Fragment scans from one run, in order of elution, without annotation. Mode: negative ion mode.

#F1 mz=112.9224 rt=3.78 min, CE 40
55.019;25
57.035;32
68.996;1000
85.030;94
112.923;216

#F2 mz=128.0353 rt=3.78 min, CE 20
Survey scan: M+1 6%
84.046;7
128.035;1000

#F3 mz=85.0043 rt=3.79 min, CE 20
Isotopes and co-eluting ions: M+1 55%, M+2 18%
68.601;939
75.552;1000

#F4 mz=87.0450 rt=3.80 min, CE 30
87.009;1000
87.045;383

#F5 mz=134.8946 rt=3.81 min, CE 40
66.010;40
92.025;18
93.021;20
99.926;44
108.032;23
134.895;1000

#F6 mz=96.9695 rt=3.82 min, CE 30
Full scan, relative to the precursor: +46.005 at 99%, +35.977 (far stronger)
78.959;1000
96.970;894

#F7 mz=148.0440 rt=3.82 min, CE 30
66.010;642
70.984;1000
86.007;863
98.023;546
123.142;503

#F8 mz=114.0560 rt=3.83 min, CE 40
97.931;48
114.056;1000

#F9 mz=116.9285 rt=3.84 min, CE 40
62.893;49
74.025;445
90.010;172
100.926;1000

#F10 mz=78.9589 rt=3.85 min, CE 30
52.911;329
58.451;349
76.087;388
78.959;1000

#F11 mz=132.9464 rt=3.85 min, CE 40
59.014;992
66.010;420
97.932;1000
115.921;516

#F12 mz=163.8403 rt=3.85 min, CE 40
72.009;107
147.045;300
163.840;1000

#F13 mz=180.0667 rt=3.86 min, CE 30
54.097;365
59.686;301
79.244;338
89.749;301
119.051;364
163.041;565
180.067;1000

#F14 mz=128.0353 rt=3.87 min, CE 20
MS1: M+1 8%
84.045;7
128.035;1000

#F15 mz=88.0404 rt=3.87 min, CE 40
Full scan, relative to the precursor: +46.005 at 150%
61.256;70
88.040;1000

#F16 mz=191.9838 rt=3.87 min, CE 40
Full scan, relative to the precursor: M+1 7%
59.014;1000
81.298;27
106.401;32
111.216;29
132.970;132
176.961;98

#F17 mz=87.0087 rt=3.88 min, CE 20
72.864;130
87.009;1000

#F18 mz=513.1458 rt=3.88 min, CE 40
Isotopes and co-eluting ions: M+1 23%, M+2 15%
79.957;119
106.981;16
202.079;22
203.087;24
237.091;1000
513.146;48

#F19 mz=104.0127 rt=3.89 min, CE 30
59.014;403
75.009;1000
83.601;215

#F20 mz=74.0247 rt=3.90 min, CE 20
74.025;1000

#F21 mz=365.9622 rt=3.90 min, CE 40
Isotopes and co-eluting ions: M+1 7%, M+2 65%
79.957;295
80.965;21
106.981;36
193.065;14
201.071;54
202.079;167
203.087;152
207.080;10
235.077;18
237.092;935
329.986;1000
365.962;131

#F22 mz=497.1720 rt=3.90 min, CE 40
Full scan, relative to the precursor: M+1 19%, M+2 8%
79.958;135
106.981;16
201.072;15
202.079;39
203.087;40
237.092;1000
497.173;164

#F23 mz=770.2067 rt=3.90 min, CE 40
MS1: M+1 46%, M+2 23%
79.957;128
106.981;15
201.071;13
202.079;30
203.087;27
237.092;1000
238.095;53

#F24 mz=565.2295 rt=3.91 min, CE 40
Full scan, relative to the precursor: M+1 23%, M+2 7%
79.957;147
106.981;14
127.051;28
145.062;39
181.062;24
201.071;23
202.079;65
203.086;65
237.091;1000
283.141;11
309.120;11
327.131;203

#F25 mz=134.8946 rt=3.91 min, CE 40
66.010;18
93.021;9
99.926;43
108.032;9
134.895;1000

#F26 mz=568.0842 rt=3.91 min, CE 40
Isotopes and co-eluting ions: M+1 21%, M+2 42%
79.957;151
106.981;15
201.072;17
202.079;45
203.087;43
237.092;1000
329.986;11

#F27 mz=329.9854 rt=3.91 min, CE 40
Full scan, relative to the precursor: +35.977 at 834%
174.957;31
201.071;182
202.079;620
203.087;519
235.076;61
329.986;1000

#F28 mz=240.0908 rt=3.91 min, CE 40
79.957;27
81.953;426
82.961;16
108.977;18
109.980;7
110.025;13
173.988;5
196.065;9
201.072;39
202.079;88
203.087;86
210.081;11
224.028;16
240.091;1000

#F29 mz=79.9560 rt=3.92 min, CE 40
79.957;265
80.002;1000

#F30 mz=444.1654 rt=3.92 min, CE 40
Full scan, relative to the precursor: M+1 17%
79.957;189
201.072;189
202.079;553
202.979;27
203.087;459
237.061;30
237.069;19
237.092;1000
331.742;24

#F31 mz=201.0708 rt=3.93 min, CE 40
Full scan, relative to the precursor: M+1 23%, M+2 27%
59.014;1000
106.970;31
110.033;27
159.016;55
185.222;28
201.071;208

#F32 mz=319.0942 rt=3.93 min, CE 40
79.957;165
80.965;11
106.981;22
201.071;50
202.079;111
203.087;106
237.092;1000
319.091;16

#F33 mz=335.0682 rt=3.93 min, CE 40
59.014;14
79.957;219
98.939;92
106.981;37
114.934;262
162.901;21
190.042;15
193.066;13
201.073;56
202.079;217
203.087;185
235.077;23
237.070;17
237.092;1000

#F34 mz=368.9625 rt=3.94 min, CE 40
79.957;350
80.957;22
81.953;31
106.981;31
201.072;147
202.079;354
203.087;355
237.093;99
238.095;1000
240.092;52
330.989;519
331.983;28
332.986;650
368.963;162

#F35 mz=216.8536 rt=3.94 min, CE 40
59.014;1000
60.047;20
94.938;17
99.926;32
116.928;719
132.981;22
174.992;289
199.827;29
199.851;958
201.072;139
202.079;404
203.086;358
216.854;620

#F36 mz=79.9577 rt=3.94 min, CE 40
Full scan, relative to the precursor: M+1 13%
62.123;209
63.427;207
74.955;201
79.957;1000

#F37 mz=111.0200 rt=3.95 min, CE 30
91.944;62
92.111;56
111.020;1000

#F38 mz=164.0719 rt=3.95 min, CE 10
147.045;232
164.072;1000

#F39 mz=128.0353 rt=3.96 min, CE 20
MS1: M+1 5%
84.045;7
128.035;1000

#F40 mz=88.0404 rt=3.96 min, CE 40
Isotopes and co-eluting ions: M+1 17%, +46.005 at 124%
52.923;55
66.530;63
80.150;51
85.852;59
88.040;1000

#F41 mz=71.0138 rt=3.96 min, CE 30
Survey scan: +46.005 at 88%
56.933;180
71.014;1000

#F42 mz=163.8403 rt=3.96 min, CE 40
72.009;7
147.045;25
153.068;5
163.840;1000

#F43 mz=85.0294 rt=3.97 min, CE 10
57.993;347
85.030;1000

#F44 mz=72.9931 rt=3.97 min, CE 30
72.556;23
72.993;67
73.030;1000

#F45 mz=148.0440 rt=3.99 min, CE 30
67.035;1000

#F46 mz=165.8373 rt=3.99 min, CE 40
65.058;237
79.958;222
134.993;202
165.837;1000

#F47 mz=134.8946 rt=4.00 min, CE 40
66.010;1000
72.052;47
83.036;52
92.026;178
93.021;506
108.032;570
134.895;415

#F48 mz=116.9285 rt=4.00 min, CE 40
64.007;98
66.010;176
74.025;1000
90.010;558
100.926;243

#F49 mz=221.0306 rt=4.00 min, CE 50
59.014;34
83.074;36
116.966;31
147.069;30
178.984;224
201.071;450
202.056;75
202.079;1000
203.087;909
221.033;95

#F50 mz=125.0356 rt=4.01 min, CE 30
59.014;672
81.870;514
125.036;1000

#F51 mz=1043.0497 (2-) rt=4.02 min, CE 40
59.014;300
141.017;1000
202.079;14
203.087;13
223.020;151
305.023;174
387.026;266
469.029;197
551.032;122
633.035;46

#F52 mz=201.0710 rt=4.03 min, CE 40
59.014;1000
109.091;94
118.970;379
201.072;931

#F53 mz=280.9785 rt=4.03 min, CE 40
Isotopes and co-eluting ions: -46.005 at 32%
59.014;186
116.973;1000
141.018;35
201.072;151
202.042;15
202.079;381
203.087;370

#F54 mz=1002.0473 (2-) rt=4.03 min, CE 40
59.014;362
141.017;1000
142.021;20
201.071;58
202.079;165
203.087;142
223.020;138
305.023;195
387.026;158
469.028;100
551.033;86
633.034;62
715.044;29

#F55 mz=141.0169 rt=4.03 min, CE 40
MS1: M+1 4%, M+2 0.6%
59.014;1000
60.017;142
61.018;986

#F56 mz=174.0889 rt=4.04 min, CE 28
90.018;1000
94.666;796
108.054;782

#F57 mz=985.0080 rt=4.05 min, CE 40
59.014;272
141.017;584
164.978;31
182.988;41
201.072;90
202.079;232
203.087;245
246.981;1000
328.934;17
328.984;573
410.987;458
492.990;315
574.993;299
656.994;131

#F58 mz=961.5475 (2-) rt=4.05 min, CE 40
59.014;282
141.017;1000
142.020;24
201.072;33
202.079;83
203.087;78
223.020;152
305.024;235
387.027;254
388.029;17
469.030;184
470.034;15
551.033;77
633.037;20

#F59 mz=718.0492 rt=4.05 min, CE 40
59.014;854
60.017;129
61.018;104
141.017;1000
142.021;366
143.022;289
201.072;199
202.079;450
203.087;434
223.020;138
305.024;175
306.027;158
307.029;153
308.031;106

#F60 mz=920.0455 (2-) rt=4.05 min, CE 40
59.014;303
59.482;34
62.059;33
141.017;746
183.797;32
201.072;396
202.079;972
203.087;1000
223.022;93
305.024;157
347.012;32
387.027;112
469.028;61
633.046;58

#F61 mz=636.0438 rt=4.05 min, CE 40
59.014;868
60.017;163
61.018;122
141.017;1000
142.020;374
143.022;287
144.025;95
201.071;254
202.079;583
203.087;602
223.021;133
306.025;107
307.028;120
308.032;90

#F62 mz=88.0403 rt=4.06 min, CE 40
75.949;8
88.040;1000

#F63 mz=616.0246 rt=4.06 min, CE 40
59.014;110
79.958;19
124.008;1000
141.017;146
201.071;56
202.079;147
203.087;128
206.010;441
223.020;17
288.014;104
305.024;11
370.017;50

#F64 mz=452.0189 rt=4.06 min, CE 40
59.014;52
79.957;31
124.008;1000
141.017;41
201.071;44
202.079;120
203.087;122
206.011;316

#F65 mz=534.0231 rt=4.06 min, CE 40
59.014;90
79.957;29
124.008;1000
141.017;83
201.072;47
202.079;162
203.087;154
205.985;10
206.010;379
288.013;45

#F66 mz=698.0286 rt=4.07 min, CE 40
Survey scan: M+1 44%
59.014;141
79.958;19
124.008;1000
141.017;207
201.072;52
202.079;139
203.087;151
206.011;440
223.021;29
288.013;106
305.024;36
370.017;124
452.020;22

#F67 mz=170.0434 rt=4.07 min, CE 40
59.014;77
88.040;1000
170.044;14

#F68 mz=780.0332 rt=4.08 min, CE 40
59.014;178
79.958;13
124.008;1000
141.017;253
201.071;118
202.079;318
203.087;291
206.010;429
223.021;50
288.012;157
305.022;64
370.016;198
387.026;22
452.017;70

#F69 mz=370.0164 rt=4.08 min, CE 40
59.014;37
79.958;64
87.874;13
110.843;15
124.008;1000
201.071;184
202.079;480
203.087;456
206.011;160
341.072;15

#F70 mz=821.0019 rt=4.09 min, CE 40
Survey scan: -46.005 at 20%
59.014;350
141.017;568
164.978;24
182.989;32
201.071;65
202.079;223
202.103;12
203.087;215
246.981;1000
328.934;16
328.985;444
410.987;704
492.990;199
574.994;68

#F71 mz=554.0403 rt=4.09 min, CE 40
59.014;1000
60.017;182
61.018;183
61.989;76
141.017;869
142.020;383
143.021;366
143.992;73
144.025;110
201.071;324
202.079;979
203.087;939
223.020;113
225.025;78

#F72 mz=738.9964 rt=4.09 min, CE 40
59.014;422
141.017;614
164.979;27
182.990;41
201.071;97
202.079;248
203.087;255
246.982;1000
328.933;15
328.985;556
329.036;16
410.988;703
492.990;99
574.991;10

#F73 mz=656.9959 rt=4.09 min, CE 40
59.014;561
141.017;685
164.979;27
182.989;39
201.071;124
202.079;344
203.087;331
246.955;15
246.981;1000
328.933;22
328.984;809
329.035;18
410.987;460
492.992;17

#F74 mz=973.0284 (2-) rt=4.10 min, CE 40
59.014;311
141.017;720
201.071;356
202.079;1000
203.087;959
223.021;93
234.977;50
246.982;310
305.022;157
328.985;200
387.030;77
410.988;167
480.990;54
739.007;54

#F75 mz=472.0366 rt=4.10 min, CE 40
59.014;643
60.017;158
61.018;95
61.989;105
141.017;494
142.021;241
143.022;209
143.992;64
144.025;80
201.071;345
202.079;1000
203.087;988
223.019;34
224.025;37

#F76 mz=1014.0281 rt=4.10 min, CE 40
59.014;486
141.017;842
201.072;398
202.079;973
203.087;1000
223.020;100
246.982;389
305.024;125
328.985;271
387.030;102
410.989;94
492.991;48
574.991;49
656.998;46

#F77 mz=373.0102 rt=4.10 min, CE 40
59.014;503
105.964;26
127.001;545
141.017;396
145.085;25
145.852;27
201.071;339
202.053;26
202.079;1000
203.087;899
207.885;27
209.004;34

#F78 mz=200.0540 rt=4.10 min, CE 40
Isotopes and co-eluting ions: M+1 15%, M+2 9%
59.014;10
72.009;35
74.025;713
118.051;1000
200.055;13

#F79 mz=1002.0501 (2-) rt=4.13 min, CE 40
59.014;354
141.017;1000
142.021;23
176.143;12
201.072;103
202.079;296
203.087;294
223.020;180
305.024;191
387.027;167
469.031;118
551.034;66
633.036;44
715.038;26

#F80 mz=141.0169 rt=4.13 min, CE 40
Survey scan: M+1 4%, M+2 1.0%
59.014;1000
60.017;112
61.018;987

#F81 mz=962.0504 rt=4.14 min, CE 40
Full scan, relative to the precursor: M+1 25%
59.014;558
60.017;50
141.017;1000
142.020;187
202.079;86
203.087;85
223.020;109
224.024;33
305.023;218
306.027;107
387.027;218
388.030;150
469.030;79
470.033;81

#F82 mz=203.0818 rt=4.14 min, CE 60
61.989;187
201.072;1000

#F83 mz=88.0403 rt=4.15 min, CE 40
50.836;30
88.040;1000

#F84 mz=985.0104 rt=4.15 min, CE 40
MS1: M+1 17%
59.014;295
141.017;585
164.979;32
182.989;39
201.072;60
202.079;178
203.087;154
246.981;1000
328.985;583
410.988;416
492.991;277
574.994;322
656.998;127
739.004;20

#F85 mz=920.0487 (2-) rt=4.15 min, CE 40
59.014;213
75.848;28
92.497;35
141.017;563
201.072;391
202.079;1000
202.980;28
203.087;964
223.021;46
305.024;110
313.135;31
387.025;70
469.029;45
1735.047;30

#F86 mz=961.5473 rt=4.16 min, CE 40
59.014;435
141.017;1000
142.020;21
201.072;40
202.079;111
203.087;92
223.020;131
305.023;263
306.026;14
387.027;289
388.033;19
469.030;121
551.030;32

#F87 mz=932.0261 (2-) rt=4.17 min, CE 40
59.014;237
141.017;443
201.072;354
202.079;1000
203.087;984
223.020;43
246.981;217
305.023;72
328.986;128
378.932;36
410.986;70
515.478;35
805.170;36
885.575;41

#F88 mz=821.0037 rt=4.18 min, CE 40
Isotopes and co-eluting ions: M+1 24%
59.014;357
141.017;616
164.977;30
182.989;36
201.072;64
202.079;189
203.087;200
246.981;1000
328.934;14
328.984;411
329.036;12
410.987;675
492.989;197
574.992;79

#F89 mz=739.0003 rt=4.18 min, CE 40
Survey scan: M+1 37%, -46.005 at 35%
59.014;438
141.017;595
164.978;27
182.989;39
201.072;73
202.079;194
203.087;171
246.982;1000
328.934;15
328.985;551
329.036;11
410.988;659
492.992;93
574.997;15

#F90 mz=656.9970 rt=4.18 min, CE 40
59.014;544
141.017;677
164.979;33
182.988;47
201.071;98
202.079;251
203.087;261
246.955;13
246.981;1000
328.933;20
328.985;817
329.035;22
410.988;507
492.989;16

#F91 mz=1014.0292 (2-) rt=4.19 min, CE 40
59.014;353
141.017;740
201.071;304
202.079;1000
203.087;942
223.020;91
246.981;354
305.023;129
328.984;259
387.028;109
410.990;143
574.989;46
656.998;43
739.015;54

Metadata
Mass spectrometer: Thermo Orbitrap Exploris 120
Sample: run type: pooled QC; material: Colon; chromatography: HILIC; Atlantis Premier BEH Z-HILIC Column (2.1 × 100 mm, 1.7 μm)
Data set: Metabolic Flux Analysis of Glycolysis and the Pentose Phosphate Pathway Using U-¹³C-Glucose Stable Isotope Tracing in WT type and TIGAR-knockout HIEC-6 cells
